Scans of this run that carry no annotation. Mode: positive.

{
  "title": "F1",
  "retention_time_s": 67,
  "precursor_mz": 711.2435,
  "peakList": [[183.084,4],[224.071,2],[234.992,3],[287.137,3],[298.154,2],[302.016,3],[316.247,2],[338.928,3],[364.110,11],[365.104,4],[366.770,3],[366.830,3],[367.065,3],[367.118,100],[368.122,22],[369.126,3],[370.158,3],[445.138,4],[528.224,4],[537.265,2],[542.676,3],[580.134,6]]
}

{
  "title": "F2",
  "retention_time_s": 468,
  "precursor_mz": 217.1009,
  "peakList": [[60.013,7],[83.982,6],[99.043,6],[120.053,4],[136.145,5],[162.930,6],[176.969,7],[177.009,6],[186.945,6],[199.043,6],[199.988,11],[205.030,6],[215.123,18],[215.202,6],[217.102,100]]
}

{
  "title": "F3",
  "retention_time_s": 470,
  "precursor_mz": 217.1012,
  "peakList": [[100.897,8],[109.136,7],[114.970,6],[130.922,8],[157.101,7],[169.822,8],[174.058,6],[176.007,6],[176.929,6],[177.934,8],[194.948,6],[204.790,7],[215.130,6],[217.103,100]]
}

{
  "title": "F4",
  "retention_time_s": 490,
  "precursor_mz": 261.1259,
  "peakList": [[109.101,7],[146.102,7],[155.961,7],[160.891,5],[180.070,8],[180.944,6],[181.950,7],[183.936,6],[187.067,5],[189.019,6],[222.943,6],[225.282,6],[230.144,6],[236.958,5],[243.172,5],[245.196,5],[257.154,5],[257.748,5],[259.146,5],[261.128,100]]
}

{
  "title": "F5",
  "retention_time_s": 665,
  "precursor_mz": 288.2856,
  "peakList": [[106.088,13],[185.907,4],[191.966,5],[195.045,5],[228.138,4],[229.982,5],[288.289,100]]
}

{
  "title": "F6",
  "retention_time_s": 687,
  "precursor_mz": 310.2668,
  "peakList": [[138.037,3],[143.074,3],[171.088,3],[175.147,3],[197.052,3],[208.906,4],[218.878,4],[219.132,3],[227.162,3],[239.015,3],[241.205,3],[251.135,4],[258.128,3],[263.881,4],[271.148,4],[272.722,3],[273.228,3],[275.212,3],[293.042,3],[293.915,3],[296.253,3],[310.270,100]]
}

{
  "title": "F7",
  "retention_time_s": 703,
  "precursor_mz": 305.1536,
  "peakList": [[95.004,4],[172.860,4],[178.854,4],[184.885,4],[192.775,4],[197.097,5],[229.909,5],[245.749,6],[246.811,4],[251.804,5],[256.256,10],[257.269,4],[261.893,4],[262.993,4],[263.904,9],[264.755,5],[268.098,5],[280.869,6],[286.918,4],[295.182,4],[303.367,4],[305.155,100]]
}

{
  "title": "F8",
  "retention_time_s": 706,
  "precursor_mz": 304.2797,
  "peakList": [[102.856,5],[109.059,5],[118.081,5],[122.876,5],[138.002,6],[146.023,5],[149.023,6],[176.945,5],[180.888,5],[190.865,6],[198.894,5],[219.146,8],[232.916,7],[242.248,5],[256.262,27],[256.918,7],[259.762,7],[261.780,7],[281.930,6],[283.955,6],[302.185,5],[304.281,100]]
}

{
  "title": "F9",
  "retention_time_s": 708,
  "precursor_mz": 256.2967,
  "peakList": [[87.038,5],[128.961,5],[133.147,4],[140.912,3],[151.014,4],[152.144,5],[160.906,3],[168.921,4],[183.909,4],[186.934,4],[195.914,12],[208.139,3],[211.886,4],[213.920,7],[215.922,5],[220.143,5],[231.934,3],[234.291,4],[236.942,5],[240.973,5],[249.884,5],[256.298,100]]
}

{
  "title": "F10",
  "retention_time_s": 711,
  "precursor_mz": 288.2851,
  "peakList": [[70.022,11],[114.094,9],[124.079,9],[130.944,8],[150.101,9],[172.159,9],[183.852,10],[185.126,10],[191.878,8],[219.886,8],[220.932,8],[221.092,8],[224.798,11],[235.871,9],[246.007,10],[253.243,12],[265.003,9],[268.259,34],[270.265,10],[285.961,9],[286.268,22],[288.287,100]]
}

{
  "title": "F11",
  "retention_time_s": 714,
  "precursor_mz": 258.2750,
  "peakList": [[88.918,40],[111.080,50],[133.082,40],[136.921,51],[156.063,45],[164.082,56],[172.065,40],[203.147,43],[207.881,38],[215.862,38],[228.129,40],[239.150,100],[241.217,43],[249.054,41],[256.298,82]]
}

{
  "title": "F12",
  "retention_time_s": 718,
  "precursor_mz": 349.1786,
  "peakList": [[156.879,6],[188.978,11],[192.107,8],[204.941,7],[227.060,6],[228.063,8],[239.002,7],[250.177,17],[251.185,6],[255.055,8],[255.929,9],[262.869,7],[265.065,6],[268.978,8],[273.327,7],[277.903,7],[300.085,8],[300.969,8],[313.866,9],[316.251,9],[326.872,8],[349.182,100]]
}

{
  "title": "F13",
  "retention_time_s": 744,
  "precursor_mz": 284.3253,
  "peakList": [[104.028,8],[114.064,7],[122.047,7],[140.081,7],[165.071,7],[172.203,10],[177.102,8],[183.993,9],[185.058,8],[199.993,7],[208.073,7],[209.059,7],[209.912,7],[217.100,7],[225.916,8],[243.886,9],[243.916,8],[253.909,8],[254.134,9],[256.073,8],[266.133,9],[284.329,100]]
}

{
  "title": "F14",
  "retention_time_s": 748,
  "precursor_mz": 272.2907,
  "peakList": [[117.936,7],[128.948,7],[135.067,6],[144.842,8],[158.955,6],[158.988,6],[159.973,9],[167.089,8],[183.914,8],[184.950,8],[197.829,6],[212.100,6],[246.886,7],[254.213,6],[270.207,7],[270.313,11],[272.293,100]]
}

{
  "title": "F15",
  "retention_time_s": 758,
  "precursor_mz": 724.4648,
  "peakList": [[204.087,8],[276.264,9],[357.155,10],[358.955,10],[408.777,7],[409.158,100],[410.166,11],[411.166,5],[511.893,8],[619.015,10],[645.928,7],[654.429,8],[686.279,8],[692.320,9],[722.513,7]]
}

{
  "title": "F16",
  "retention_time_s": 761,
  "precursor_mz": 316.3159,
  "peakList": [[58.081,66],[110.931,71],[139.004,86],[158.978,73],[168.983,95],[194.992,89],[199.248,77],[209.963,64],[251.204,75],[254.286,75],[273.093,68],[273.149,100],[273.893,77],[298.316,54],[306.048,88]]
}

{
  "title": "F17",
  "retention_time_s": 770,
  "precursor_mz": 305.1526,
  "peakList": [[159.139,2],[189.929,2],[197.091,2],[207.932,2],[209.880,2],[212.231,2],[214.032,2],[233.034,2],[240.257,2],[240.880,2],[244.070,2],[245.083,7],[245.134,2],[251.858,2],[263.884,2],[263.910,4],[270.135,3],[276.132,2],[280.108,2],[291.348,3],[303.180,2],[305.157,100]]
}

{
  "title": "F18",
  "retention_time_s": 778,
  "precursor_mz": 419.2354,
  "peakList": [[104.946,8],[145.024,7],[171.020,8],[193.877,8],[208.872,7],[226.176,7],[240.170,8],[247.123,8],[264.085,10],[275.239,9],[296.336,9],[308.984,8],[310.810,11],[312.053,9],[317.041,9],[341.829,8],[349.199,9],[350.882,9],[356.347,11],[375.831,7],[412.868,11],[419.241,100]]
}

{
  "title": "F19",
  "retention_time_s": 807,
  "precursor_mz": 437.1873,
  "peakList": [[145.098,4],[163.868,5],[163.909,5],[245.227,4],[263.221,4],[276.058,5],[297.883,4],[313.982,4],[327.214,5],[337.272,10],[368.123,5],[377.071,4],[382.318,5],[384.899,5],[393.691,4],[406.041,5],[421.364,10],[421.841,4],[422.360,4],[434.282,4],[435.257,7],[437.192,100]]
}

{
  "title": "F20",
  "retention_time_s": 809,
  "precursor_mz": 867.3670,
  "peakList": [[203.094,3],[257.278,3],[315.218,5],[322.072,4],[378.425,5],[428.292,4],[437.200,8],[438.123,3],[438.192,5],[442.742,3],[453.007,3],[453.166,100],[453.256,3],[454.169,28],[455.167,17],[456.176,6],[457.181,3],[483.934,4],[484.797,3],[541.777,3],[634.051,3],[832.825,3]]
}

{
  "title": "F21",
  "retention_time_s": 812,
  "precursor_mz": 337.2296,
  "peakList": [[119.030,9],[142.998,8],[174.902,7],[207.072,7],[210.024,7],[223.877,8],[236.085,8],[237.074,11],[239.162,26],[257.090,8],[261.040,7],[276.889,7],[281.271,7],[288.947,10],[293.696,7],[307.049,7],[325.064,7],[334.127,7],[334.203,8],[335.219,10],[335.354,7],[337.233,100]]
}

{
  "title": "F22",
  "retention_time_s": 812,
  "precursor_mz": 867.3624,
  "peakList": [[262.808,3],[322.275,3],[330.839,2],[367.886,2],[397.123,2],[415.829,2],[424.519,3],[431.114,2],[435.215,2],[437.192,4],[438.197,3],[442.675,3],[453.166,100],[454.169,35],[455.169,12],[544.230,2],[730.469,2],[819.769,2],[823.312,2]]
}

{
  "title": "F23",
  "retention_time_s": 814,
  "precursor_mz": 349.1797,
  "peakList": [[90.122,6],[119.002,4],[122.083,6],[162.912,4],[176.067,6],[189.054,4],[192.184,4],[229.764,4],[232.111,5],[245.929,4],[250.177,5],[255.048,4],[263.881,5],[279.725,4],[281.910,5],[283.958,5],[303.211,4],[322.937,4],[347.182,4],[349.181,100]]
}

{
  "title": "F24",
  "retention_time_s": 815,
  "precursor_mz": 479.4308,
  "peakList": [[132.913,64],[135.111,61],[228.171,65],[228.222,67],[229.047,61],[232.130,79],[269.089,66],[273.242,69],[291.190,65],[298.309,65],[299.056,71],[301.148,72],[360.903,66],[367.284,71],[398.985,76],[407.800,67],[423.374,65],[440.839,73],[444.918,66],[449.848,67],[462.430,96],[477.414,100]]
}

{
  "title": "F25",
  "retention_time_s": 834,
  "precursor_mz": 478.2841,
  "peakList": [[128.869,12],[166.044,9],[166.845,10],[186.801,11],[214.108,10],[216.063,9],[243.054,11],[264.900,13],[282.970,12],[289.875,11],[306.275,9],[313.975,10],[314.868,10],[321.332,18],[337.271,100],[338.277,34],[340.164,13],[348.321,12],[407.872,9],[461.425,15],[475.339,9],[478.288,12]]
}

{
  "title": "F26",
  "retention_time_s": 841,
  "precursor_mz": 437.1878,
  "peakList": [[107.086,8],[141.955,7],[184.074,7],[225.112,8],[261.140,8],[278.960,8],[296.243,7],[309.166,8],[310.164,7],[319.224,10],[337.267,10],[338.719,9],[338.968,10],[352.210,8],[371.166,8],[393.147,7],[417.231,8],[417.735,7],[421.361,8],[422.364,13],[426.523,7],[437.193,100]]
}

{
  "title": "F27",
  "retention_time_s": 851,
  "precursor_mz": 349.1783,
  "peakList": [[48.978,5],[102.895,4],[127.032,4],[152.132,4],[163.075,4],[219.014,4],[247.767,4],[252.902,5],[261.227,4],[266.004,4],[281.964,4],[288.049,6],[292.181,5],[293.026,4],[306.175,4],[307.147,4],[311.147,5],[337.198,4],[346.238,5],[347.161,4],[347.226,5],[349.184,100]]
}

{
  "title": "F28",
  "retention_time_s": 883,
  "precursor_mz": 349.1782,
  "peakList": [[191.167,4],[196.119,4],[222.842,5],[249.145,4],[255.812,4],[266.132,3],[268.961,4],[270.210,5],[274.955,4],[275.899,4],[280.117,5],[281.909,3],[285.046,5],[287.049,4],[290.879,4],[291.772,4],[299.141,3],[339.247,5],[345.274,4],[347.171,6],[347.219,3],[349.181,100]]
}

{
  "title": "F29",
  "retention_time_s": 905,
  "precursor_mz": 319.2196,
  "peakList": [[97.866,80],[113.963,87],[179.139,69],[222.100,84],[237.069,100],[238.188,67],[242.825,75],[251.839,85],[255.198,75],[278.964,82],[293.895,65],[297.750,67],[301.218,85],[317.123,82],[317.169,80]]
}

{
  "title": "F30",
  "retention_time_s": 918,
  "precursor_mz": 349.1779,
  "peakList": [[123.114,3],[161.989,3],[182.229,4],[206.094,4],[228.171,3],[263.161,3],[282.897,4],[289.923,4],[292.235,3],[320.859,4],[323.954,4],[329.321,3],[331.209,3],[339.284,4],[347.131,4],[347.186,3],[347.275,4],[349.181,100]]
}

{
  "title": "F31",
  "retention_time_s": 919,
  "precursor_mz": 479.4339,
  "peakList": [[225.151,8],[297.753,8],[312.314,9],[316.273,8],[321.328,21],[322.330,27],[326.179,9],[337.253,9],[367.933,8],[394.230,8],[412.278,8],[421.360,29],[422.359,9],[422.407,9],[457.310,9],[459.355,9],[461.432,41],[462.430,21],[463.431,14],[468.159,9],[477.424,8],[479.436,100]]
}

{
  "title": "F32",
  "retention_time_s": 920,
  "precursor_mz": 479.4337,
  "peakList": [[122.059,6],[166.087,7],[173.077,6],[225.142,6],[226.134,6],[286.281,6],[297.025,6],[321.324,23],[322.325,13],[343.196,6],[346.304,6],[375.793,7],[421.361,21],[422.372,10],[423.355,7],[437.752,7],[439.979,6],[461.425,39],[462.426,10],[476.789,6],[477.420,8],[479.438,100]]
}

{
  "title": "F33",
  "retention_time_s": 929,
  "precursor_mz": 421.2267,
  "peakList": [[95.086,5],[118.117,5],[135.007,4],[160.954,5],[184.977,5],[187.010,5],[212.173,4],[215.062,5],[235.130,5],[240.180,6],[315.014,5],[321.147,6],[325.108,5],[331.209,5],[335.271,6],[374.425,6],[378.100,5],[391.866,5],[417.081,4],[419.193,7],[419.309,5],[421.230,100]]
}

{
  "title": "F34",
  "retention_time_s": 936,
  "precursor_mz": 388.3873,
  "peakList": [[64.909,7],[91.055,7],[142.929,5],[173.077,5],[184.120,6],[199.099,5],[204.926,5],[236.970,6],[288.849,6],[291.690,7],[296.331,17],[311.255,7],[314.187,7],[321.154,5],[329.135,6],[344.753,5],[345.233,6],[350.817,5],[373.992,6],[377.314,5],[386.423,5],[388.391,100]]
}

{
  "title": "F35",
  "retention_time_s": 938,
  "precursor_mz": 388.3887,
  "peakList": [[91.055,15],[122.032,7],[129.994,7],[137.098,6],[214.134,8],[220.935,6],[243.054,6],[269.177,6],[293.212,9],[296.327,32],[297.326,6],[301.269,8],[310.771,6],[318.708,10],[328.367,6],[368.826,6],[371.231,8],[386.402,7],[388.393,100]]
}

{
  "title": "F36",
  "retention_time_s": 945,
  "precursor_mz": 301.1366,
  "peakList": [[109.099,6],[120.079,7],[126.134,5],[149.022,7],[155.075,6],[169.113,5],[172.832,6],[183.066,5],[184.888,5],[194.060,5],[239.139,5],[242.161,5],[250.033,7],[251.012,6],[260.163,6],[280.938,6],[283.164,5],[284.006,5],[285.221,5],[287.124,6],[290.703,5],[301.141,100]]
}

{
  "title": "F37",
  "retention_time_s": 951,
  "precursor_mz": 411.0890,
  "peakList": [[127.955,7],[137.094,10],[151.000,6],[173.085,6],[201.053,8],[237.148,7],[250.174,6],[275.880,7],[289.090,7],[331.321,7],[338.365,8],[352.413,7],[362.729,7],[367.143,9],[371.158,20],[377.296,7],[379.095,8],[382.074,7],[409.188,6],[411.091,100]]
}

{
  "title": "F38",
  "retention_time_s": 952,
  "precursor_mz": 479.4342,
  "peakList": [[107.042,5],[125.106,6],[141.042,5],[169.084,5],[202.070,6],[224.888,7],[225.134,11],[254.947,5],[263.238,5],[321.332,7],[341.305,8],[411.080,6],[411.228,6],[421.359,9],[423.379,5],[433.262,6],[461.425,33],[462.426,18],[463.432,11],[477.346,5],[477.430,8],[479.438,100]]
}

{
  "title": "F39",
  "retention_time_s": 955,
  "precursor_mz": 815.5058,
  "peakList": [[158.958,9],[184.068,13],[258.237,11],[311.097,9],[311.136,9],[320.869,8],[363.282,9],[375.238,11],[390.964,8],[408.290,11],[416.305,11],[421.225,8],[424.885,9],[483.164,8],[523.332,14],[537.131,9],[556.290,9],[602.723,10],[636.077,9],[733.760,9],[812.441,10],[815.515,100]]
}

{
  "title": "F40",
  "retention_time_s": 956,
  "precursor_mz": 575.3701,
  "peakList": [[96.892,3],[127.894,4],[157.104,3],[174.989,3],[200.946,3],[204.933,4],[253.189,3],[280.768,4],[296.884,3],[297.193,4],[297.241,8],[299.190,4],[301.139,100],[301.674,3],[302.143,10],[315.183,4],[318.762,3],[345.179,4],[478.350,4],[532.919,3],[573.828,4],[575.369,14]]
}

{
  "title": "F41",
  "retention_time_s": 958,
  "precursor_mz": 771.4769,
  "peakList": [[123.112,10],[184.074,8],[205.086,9],[215.853,9],[223.969,8],[230.108,8],[301.159,10],[307.980,9],[347.872,8],[364.896,8],[373.058,10],[387.229,10],[396.789,10],[421.219,8],[430.924,9],[469.916,9],[489.283,8],[519.359,11],[633.434,8],[652.495,9],[711.826,8],[771.487,100]]
}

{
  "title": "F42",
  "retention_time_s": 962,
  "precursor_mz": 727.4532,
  "peakList": [[129.987,4],[179.057,4],[191.102,3],[201.101,4],[210.183,4],[220.945,3],[246.104,4],[298.887,4],[301.140,17],[302.156,8],[313.257,4],[325.058,4],[448.254,3],[452.978,3],[522.203,4],[560.293,5],[572.028,3],[574.549,3],[591.562,4],[598.353,4],[613.009,3],[727.463,100]]
}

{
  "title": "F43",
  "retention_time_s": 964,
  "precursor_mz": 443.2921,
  "peakList": [[111.116,7],[137.133,8],[139.992,7],[149.132,6],[171.119,10],[187.844,6],[189.166,10],[199.018,8],[243.212,7],[250.070,7],[306.916,7],[338.357,8],[340.311,8],[360.143,6],[373.935,6],[375.318,9],[377.322,6],[411.336,8],[427.324,8],[437.252,7],[441.293,8],[443.296,100]]
}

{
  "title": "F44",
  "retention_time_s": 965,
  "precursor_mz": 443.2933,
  "peakList": [[79.993,12],[108.092,10],[109.104,9],[135.110,8],[141.129,8],[154.050,9],[163.104,8],[173.069,8],[185.879,7],[207.169,8],[217.197,7],[255.121,9],[269.196,7],[320.194,8],[379.299,7],[381.205,7],[413.797,8],[423.358,10],[441.285,11],[441.350,7],[441.782,9],[443.295,100]]
}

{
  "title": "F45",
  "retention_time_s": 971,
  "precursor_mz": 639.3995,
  "peakList": [[155.066,3],[171.063,3],[175.142,4],[213.110,3],[226.937,3],[252.879,3],[259.150,3],[277.224,3],[365.132,3],[391.184,3],[406.382,3],[413.228,3],[432.997,3],[462.191,3],[468.339,3],[515.019,3],[515.141,3],[540.462,3],[598.226,3],[606.173,3],[618.446,3],[639.407,100]]
}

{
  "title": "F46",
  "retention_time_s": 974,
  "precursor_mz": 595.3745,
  "peakList": [[94.993,2],[130.173,1],[155.063,2],[163.904,2],[173.077,2],[199.093,1],[258.138,1],[322.736,2],[331.162,1],[446.503,1],[459.213,2],[469.241,2],[477.319,1],[480.651,1],[509.260,2],[519.151,2],[527.657,2],[548.096,2],[551.965,2],[592.807,1],[593.276,2],[595.382,100]]
}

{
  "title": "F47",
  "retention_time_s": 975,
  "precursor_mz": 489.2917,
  "peakList": [[141.965,11],[211.064,7],[243.063,8],[331.154,8],[339.229,8],[342.216,7],[347.323,9],[374.902,7],[377.315,7],[416.414,9],[424.269,7],[427.275,8],[433.320,8],[438.781,12],[444.193,10],[448.806,9],[451.316,100],[452.323,10],[469.332,22],[470.329,7],[487.375,8],[489.287,23]]
}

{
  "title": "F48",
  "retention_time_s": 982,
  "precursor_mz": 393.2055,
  "peakList": [[109.103,8],[110.885,8],[111.039,8],[125.134,8],[183.125,8],[185.094,6],[188.163,6],[250.171,6],[251.182,7],[254.197,7],[254.975,8],[266.295,7],[268.172,6],[269.204,7],[295.223,6],[307.234,6],[321.315,7],[333.254,7],[358.088,6],[377.317,10],[389.717,6],[393.210,100]]
}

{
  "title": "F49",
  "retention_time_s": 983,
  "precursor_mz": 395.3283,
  "peakList": [[112.121,8],[125.123,8],[127.146,8],[137.092,8],[138.121,10],[149.130,9],[165.094,7],[182.103,7],[183.920,7],[195.095,9],[222.142,11],[240.004,8],[269.174,8],[271.157,15],[307.251,8],[311.238,9],[369.152,8],[376.318,8],[377.322,8],[392.302,8],[393.210,100],[395.328,18]]
}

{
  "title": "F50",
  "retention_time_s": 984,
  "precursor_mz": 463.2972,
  "peakList": [[111.043,7],[130.021,6],[156.076,10],[171.069,9],[173.079,6],[186.089,7],[199.091,7],[207.029,5],[215.088,13],[243.125,6],[246.211,6],[265.250,6],[337.163,8],[347.175,6],[348.084,7],[370.189,6],[377.194,9],[382.003,6],[393.219,9],[426.170,7],[429.793,8],[463.302,100]]
}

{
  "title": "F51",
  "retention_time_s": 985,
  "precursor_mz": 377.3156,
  "peakList": [[105.068,5],[159.129,7],[171.951,5],[184.123,7],[207.044,6],[233.107,6],[292.245,5],[320.285,5],[335.161,7],[337.216,7],[375.175,6],[375.249,100],[375.322,16],[377.319,14]]
}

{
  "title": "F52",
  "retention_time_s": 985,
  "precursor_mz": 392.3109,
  "peakList": [[90.978,88],[121.062,96],[128.142,80],[133.108,98],[157.114,94],[184.072,73],[185.140,84],[187.155,78],[245.081,86],[258.826,84],[264.968,94],[268.182,78],[271.196,82],[277.198,82],[285.140,80],[291.161,100],[292.160,96],[315.066,80],[349.183,73],[357.004,80],[367.795,94],[377.319,75]]
}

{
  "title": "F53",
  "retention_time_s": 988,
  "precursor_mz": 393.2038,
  "peakList": [[126.136,70],[131.092,91],[137.131,70],[149.020,66],[165.132,60],[173.075,69],[174.006,78],[213.983,91],[273.107,100],[289.002,73],[291.310,61],[293.243,84],[294.676,67],[294.881,60],[296.230,66],[300.234,66],[308.893,63],[331.176,61],[346.767,58],[363.077,63],[375.307,70],[391.282,72]]
}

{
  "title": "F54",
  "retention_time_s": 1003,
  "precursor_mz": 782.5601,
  "peakList": [[97.097,10],[122.096,9],[123.125,10],[138.030,10],[146.974,9],[173.072,8],[175.147,9],[184.071,100],[226.044,8],[258.099,9],[289.177,8],[311.248,11],[339.082,9],[401.749,10],[403.206,10],[580.781,9],[599.491,12],[600.506,9],[613.146,10],[654.969,9],[685.454,12],[780.535,13]]
}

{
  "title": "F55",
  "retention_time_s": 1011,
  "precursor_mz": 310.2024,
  "peakList": [[137.887,15],[165.045,14],[175.956,13],[212.030,11],[221.157,16],[222.150,15],[227.141,18],[238.968,18],[239.168,14],[261.323,13],[268.051,16],[269.291,14],[274.031,13],[275.176,13],[275.876,17],[277.270,13],[282.909,15],[283.861,14],[284.189,12],[289.177,12],[290.885,13],[310.206,100]]
}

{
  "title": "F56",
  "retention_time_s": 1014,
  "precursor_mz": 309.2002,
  "peakList": [[111.116,3],[117.030,4],[123.116,3],[143.039,3],[143.065,3],[149.026,4],[161.070,4],[165.054,4],[192.947,4],[205.015,4],[213.258,4],[221.151,6],[239.160,3],[242.049,4],[249.824,5],[257.224,3],[281.305,3],[306.146,3],[306.878,5],[307.161,9],[307.271,4],[309.201,100]]
}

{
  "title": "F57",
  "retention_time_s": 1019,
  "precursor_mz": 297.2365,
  "peakList": [[113.096,3],[114.978,3],[149.193,3],[151.044,3],[158.963,5],[165.051,10],[189.857,4],[207.035,3],[210.988,3],[213.915,3],[227.936,3],[254.969,3],[256.191,3],[258.166,3],[266.997,3],[275.001,4],[276.790,3],[278.010,4],[279.711,4],[281.009,3],[281.045,3],[297.240,100]]
}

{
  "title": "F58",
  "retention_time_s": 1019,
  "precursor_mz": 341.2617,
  "peakList": [[185.213,5],[209.205,6],[240.794,5],[280.004,8],[285.221,6],[297.162,6],[301.141,5],[311.006,5],[334.975,6],[339.151,10],[339.195,6],[339.239,4],[341.265,100]]
}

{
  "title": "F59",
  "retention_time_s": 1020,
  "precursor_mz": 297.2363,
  "peakList": [[92.992,5],[128.063,6],[140.039,5],[151.036,6],[153.159,6],[158.973,6],[165.051,16],[167.084,7],[184.885,6],[188.070,6],[198.204,7],[205.189,7],[226.951,6],[235.196,6],[240.973,9],[242.986,7],[255.134,6],[255.904,7],[256.219,6],[281.054,6],[294.136,6],[297.240,100]]
}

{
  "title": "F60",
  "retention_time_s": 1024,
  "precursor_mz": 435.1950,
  "peakList": [[93.068,89],[96.919,71],[127.148,86],[141.089,73],[149.023,75],[151.149,84],[175.147,82],[228.959,80],[232.985,79],[301.288,75],[307.827,79],[321.878,75],[330.035,86],[333.178,82],[357.334,73],[358.348,88],[369.273,71],[400.744,89],[411.812,88],[417.360,88],[417.466,100],[433.369,73]]
}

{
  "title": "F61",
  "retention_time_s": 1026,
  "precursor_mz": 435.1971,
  "peakList": [[123.076,2],[123.116,2],[149.017,3],[158.961,2],[197.899,2],[235.153,3],[247.887,3],[276.710,3],[282.872,3],[287.751,3],[300.955,2],[301.217,3],[320.856,4],[335.230,3],[336.211,3],[357.355,4],[397.301,3],[428.988,3],[432.272,3],[433.291,5],[433.340,3],[435.203,100]]
}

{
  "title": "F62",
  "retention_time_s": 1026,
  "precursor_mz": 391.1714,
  "peakList": [[149.030,10],[156.939,7],[167.032,6],[184.890,10],[236.985,6],[237.994,8],[276.194,6],[317.264,6],[349.184,6],[372.236,7],[377.809,9],[389.272,8],[389.323,7],[391.177,100]]
}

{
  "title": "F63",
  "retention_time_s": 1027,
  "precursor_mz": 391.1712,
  "peakList": [[123.076,18],[150.023,17],[167.035,16],[177.117,16],[184.977,14],[197.130,15],[221.128,14],[241.953,16],[250.177,16],[276.194,15],[289.181,15],[310.999,14],[311.867,17],[316.099,16],[319.192,15],[322.179,17],[330.094,16],[330.188,17],[361.686,16],[389.253,18],[389.321,15],[391.175,100]]
}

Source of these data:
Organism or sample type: Peltigera hymenina (lichen)
Mass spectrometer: maXis
Method: UHPLC C18, Maxis Q-TOF, positive ESI
Extract: 50:50 acetonitrile/water
Material: lichen surface scrape
Title: Peltigera sp Lichen Average Surface Scrape
